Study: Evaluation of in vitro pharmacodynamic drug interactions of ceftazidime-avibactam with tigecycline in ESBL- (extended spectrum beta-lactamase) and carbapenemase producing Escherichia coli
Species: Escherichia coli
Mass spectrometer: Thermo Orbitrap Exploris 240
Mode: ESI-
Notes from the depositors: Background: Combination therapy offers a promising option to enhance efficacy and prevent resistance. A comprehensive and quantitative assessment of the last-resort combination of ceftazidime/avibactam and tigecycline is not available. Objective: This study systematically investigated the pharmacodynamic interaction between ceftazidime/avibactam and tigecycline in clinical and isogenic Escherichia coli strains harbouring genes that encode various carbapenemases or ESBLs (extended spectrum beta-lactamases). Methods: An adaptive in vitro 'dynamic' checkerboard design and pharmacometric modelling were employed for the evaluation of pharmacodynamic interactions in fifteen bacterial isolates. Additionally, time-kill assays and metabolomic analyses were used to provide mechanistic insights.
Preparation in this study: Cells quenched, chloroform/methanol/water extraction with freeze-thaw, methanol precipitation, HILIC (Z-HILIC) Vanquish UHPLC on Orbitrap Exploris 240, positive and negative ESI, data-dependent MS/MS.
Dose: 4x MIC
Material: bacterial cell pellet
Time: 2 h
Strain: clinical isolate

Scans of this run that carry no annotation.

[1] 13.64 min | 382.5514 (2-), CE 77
# mz,RelativeIntensity
134.0481,100
400.0924,62
650.3531,63

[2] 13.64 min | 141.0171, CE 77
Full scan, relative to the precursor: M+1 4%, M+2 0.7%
# mz,RelativeIntensity
59.0140,100

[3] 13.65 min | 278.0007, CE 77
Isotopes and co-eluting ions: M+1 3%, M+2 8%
# mz,RelativeIntensity
93.9503,100
120.2905,98
185.9929,95

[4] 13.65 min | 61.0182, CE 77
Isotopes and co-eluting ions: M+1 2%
# mz,RelativeIntensity
61.0182,100

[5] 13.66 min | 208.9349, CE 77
# mz,RelativeIntensity
81.2896,95
81.4000,97
127.8478,98
129.2226,97
164.1150,100
171.8937,87

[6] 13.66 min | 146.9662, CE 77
# mz,RelativeIntensity
45.9936,5
61.9885,100
103.0407,4
129.0196,4

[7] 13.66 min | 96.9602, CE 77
# mz,RelativeIntensity
78.9592,100
79.9576,20
96.9605,98

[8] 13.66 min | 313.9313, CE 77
# mz,RelativeIntensity
61.9885,100
240.1302,12
287.3602,13
287.7785,15

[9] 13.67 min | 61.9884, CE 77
# mz,RelativeIntensity
45.9936,7
61.9885,100

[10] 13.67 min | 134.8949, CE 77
# mz,RelativeIntensity
59.9532,2
92.9816,1
99.9258,15
134.8949,100

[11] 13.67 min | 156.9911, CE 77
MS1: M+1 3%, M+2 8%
# mz,RelativeIntensity
44.7694,7
47.6206,8
59.0140,100

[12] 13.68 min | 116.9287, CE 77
# mz,RelativeIntensity
73.0297,14
80.0192,2
99.9259,37
116.9287,100

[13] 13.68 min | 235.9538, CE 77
# mz,RelativeIntensity
59.0141,100
60.8490,42
183.1075,42
196.6736,40

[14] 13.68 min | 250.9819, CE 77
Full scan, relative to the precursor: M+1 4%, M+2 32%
# mz,RelativeIntensity
50.4337,92
52.6225,97
74.3084,93
171.9667,92
173.7573,89
180.3008,100
224.5489,87

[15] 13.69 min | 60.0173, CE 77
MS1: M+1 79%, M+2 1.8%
# mz,RelativeIntensity
60.0173,100

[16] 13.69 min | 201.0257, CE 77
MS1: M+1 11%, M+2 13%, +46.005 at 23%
# mz,RelativeIntensity
53.0146,4
59.0139,100
71.0609,4
157.0366,5
201.0269,8

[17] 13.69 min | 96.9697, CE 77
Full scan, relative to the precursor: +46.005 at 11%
# mz,RelativeIntensity
78.9592,100
79.9575,18
94.9600,3
96.9699,28

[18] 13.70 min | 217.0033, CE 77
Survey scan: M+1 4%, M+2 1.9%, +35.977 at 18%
# mz,RelativeIntensity
49.4920,6
49.7567,6
59.0140,100
60.2074,7
77.8237,5
174.9928,29
190.6547,6

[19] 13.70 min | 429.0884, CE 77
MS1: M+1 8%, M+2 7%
# mz,RelativeIntensity
63.0829,28
105.9973,24
108.9847,22
128.0354,100
143.0458,49
179.0473,29
197.0560,22
267.7828,21
304.0612,39

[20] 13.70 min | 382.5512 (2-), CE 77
# mz,RelativeIntensity
115.3062,84
127.3032,99
134.0473,100
202.6750,84
343.3993,81
465.4279,87
656.8295,86

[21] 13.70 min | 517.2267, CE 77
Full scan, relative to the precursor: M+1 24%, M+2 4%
# mz,RelativeIntensity
290.0235,38
467.1578,39
499.2145,48
517.2229,100

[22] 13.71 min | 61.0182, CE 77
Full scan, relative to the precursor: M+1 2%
# mz,RelativeIntensity
61.0182,100

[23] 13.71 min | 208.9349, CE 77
# mz,RelativeIntensity
49.0169,73
66.5984,100
70.6561,72
71.1361,85
100.0681,81
167.6351,84

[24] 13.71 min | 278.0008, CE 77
# mz,RelativeIntensity
61.9885,98
66.1990,83
105.9270,74
105.9812,93
114.3216,100
114.7636,83
139.2253,78
147.7892,97

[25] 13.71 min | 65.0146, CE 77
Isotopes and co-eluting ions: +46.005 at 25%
# mz,RelativeIntensity
48.2406,5
65.0147,100

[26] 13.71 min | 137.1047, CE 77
# mz,RelativeIntensity
99.9259,34
111.9537,13
137.1047,100

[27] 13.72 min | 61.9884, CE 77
# mz,RelativeIntensity
45.9935,7
61.9885,100

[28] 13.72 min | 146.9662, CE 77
# mz,RelativeIntensity
61.9885,100
65.0718,3
73.9132,3
129.0194,6

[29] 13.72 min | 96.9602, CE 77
# mz,RelativeIntensity
52.0106,3
76.9704,5
78.9592,100
79.9576,22
96.9605,77

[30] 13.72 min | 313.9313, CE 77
# mz,RelativeIntensity
51.4510,14
53.7863,15
61.9884,100
80.8791,15
83.2804,16
108.6137,18
128.5992,14
185.4222,14
217.0790,15

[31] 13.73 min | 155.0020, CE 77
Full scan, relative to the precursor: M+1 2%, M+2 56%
# mz,RelativeIntensity
57.6224,100

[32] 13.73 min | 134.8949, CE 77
# mz,RelativeIntensity
99.9259,14
117.0096,2
134.8950,100

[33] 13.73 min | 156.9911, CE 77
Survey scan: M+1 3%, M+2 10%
# mz,RelativeIntensity
56.4322,7
56.7821,8
59.0139,100

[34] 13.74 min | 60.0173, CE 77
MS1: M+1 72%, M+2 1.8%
# mz,RelativeIntensity
60.0173,100

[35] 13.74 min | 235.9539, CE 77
# mz,RelativeIntensity
51.1165,46
56.4098,42
59.0140,100
67.1112,47
69.6778,44
143.7957,51
183.4578,46

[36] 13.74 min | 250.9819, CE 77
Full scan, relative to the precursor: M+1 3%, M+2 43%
# mz,RelativeIntensity
68.8802,100
85.6044,79
87.2061,77
97.5800,90
105.9948,84
130.6352,79
134.2833,85

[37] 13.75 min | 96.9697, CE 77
# mz,RelativeIntensity
50.9760,3
76.9703,5
78.9592,100
79.9575,20
96.9698,32

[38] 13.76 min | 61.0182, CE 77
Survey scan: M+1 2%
# mz,RelativeIntensity
61.0182,100

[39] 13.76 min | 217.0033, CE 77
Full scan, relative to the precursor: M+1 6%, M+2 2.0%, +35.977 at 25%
# mz,RelativeIntensity
55.0781,4
59.0139,100
174.9927,24
217.0055,6

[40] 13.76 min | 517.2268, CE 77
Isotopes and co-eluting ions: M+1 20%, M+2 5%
# mz,RelativeIntensity
105.9264,35
127.0510,33
216.1011,41
317.1449,33
517.2286,100

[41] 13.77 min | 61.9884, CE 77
# mz,RelativeIntensity
45.9935,8
61.9885,100

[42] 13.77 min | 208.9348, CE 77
# mz,RelativeIntensity
53.1617,88
54.0815,98
73.7962,79
150.1223,81
170.5938,100
206.2324,82

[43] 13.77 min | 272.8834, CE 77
# mz,RelativeIntensity
51.2768,6
99.9262,31
114.3463,8
116.9288,100
136.6796,8
272.8838,11

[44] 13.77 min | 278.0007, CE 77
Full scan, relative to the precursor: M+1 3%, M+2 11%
# mz,RelativeIntensity
58.7724,68
61.9884,100
74.6472,73
76.8671,72
83.7121,63
161.0905,71

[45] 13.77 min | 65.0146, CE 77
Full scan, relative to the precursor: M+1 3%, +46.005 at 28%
# mz,RelativeIntensity
49.9767,6
65.0146,100

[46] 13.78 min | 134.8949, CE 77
# mz,RelativeIntensity
40.9877,2
99.9260,11
128.9069,2
134.8949,100

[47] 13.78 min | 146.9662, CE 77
# mz,RelativeIntensity
57.0347,5
61.9885,100
85.0297,5
129.0197,9

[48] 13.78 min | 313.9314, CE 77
# mz,RelativeIntensity
61.9884,100
157.3755,16
197.1996,21
205.6389,18
283.9641,19

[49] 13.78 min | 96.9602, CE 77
# mz,RelativeIntensity
78.9593,100
79.9576,14
96.9605,71

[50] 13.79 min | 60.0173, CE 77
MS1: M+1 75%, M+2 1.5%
# mz,RelativeIntensity
60.0173,100

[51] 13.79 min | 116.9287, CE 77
# mz,RelativeIntensity
73.0296,11
98.0996,2
99.9260,31
116.9288,100

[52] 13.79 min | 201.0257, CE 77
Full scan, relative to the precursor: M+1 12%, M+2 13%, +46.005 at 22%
# mz,RelativeIntensity
59.0139,100
80.0855,4
157.0359,5
201.0251,5

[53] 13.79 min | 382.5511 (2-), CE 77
# mz,RelativeIntensity
85.0464,43
95.0006,47
133.4384,50
134.0474,100
166.1288,55
291.6434,52
337.4135,48
537.2241,45

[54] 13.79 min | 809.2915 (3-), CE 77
# mz,RelativeIntensity
214.0723,100
225.0716,60
391.8951,68
720.4359,73
781.2059,79
1741.7395,78

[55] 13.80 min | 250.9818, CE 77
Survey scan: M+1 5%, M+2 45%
# mz,RelativeIntensity
59.2736,92
95.5557,100
120.4411,83
237.8146,87

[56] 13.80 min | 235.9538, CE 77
# mz,RelativeIntensity
52.2595,61
59.0140,100
70.6482,60
153.0107,48
155.4270,59
176.9956,46

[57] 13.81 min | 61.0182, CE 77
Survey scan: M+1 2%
# mz,RelativeIntensity
61.0182,100

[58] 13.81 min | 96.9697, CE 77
# mz,RelativeIntensity
78.9592,100
79.9576,14
96.9698,32

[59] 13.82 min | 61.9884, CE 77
# mz,RelativeIntensity
45.9935,7
61.9885,100

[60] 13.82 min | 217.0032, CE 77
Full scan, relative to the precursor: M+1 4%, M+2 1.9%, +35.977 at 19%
# mz,RelativeIntensity
59.0140,100
129.0676,6
174.9928,29
217.0051,8
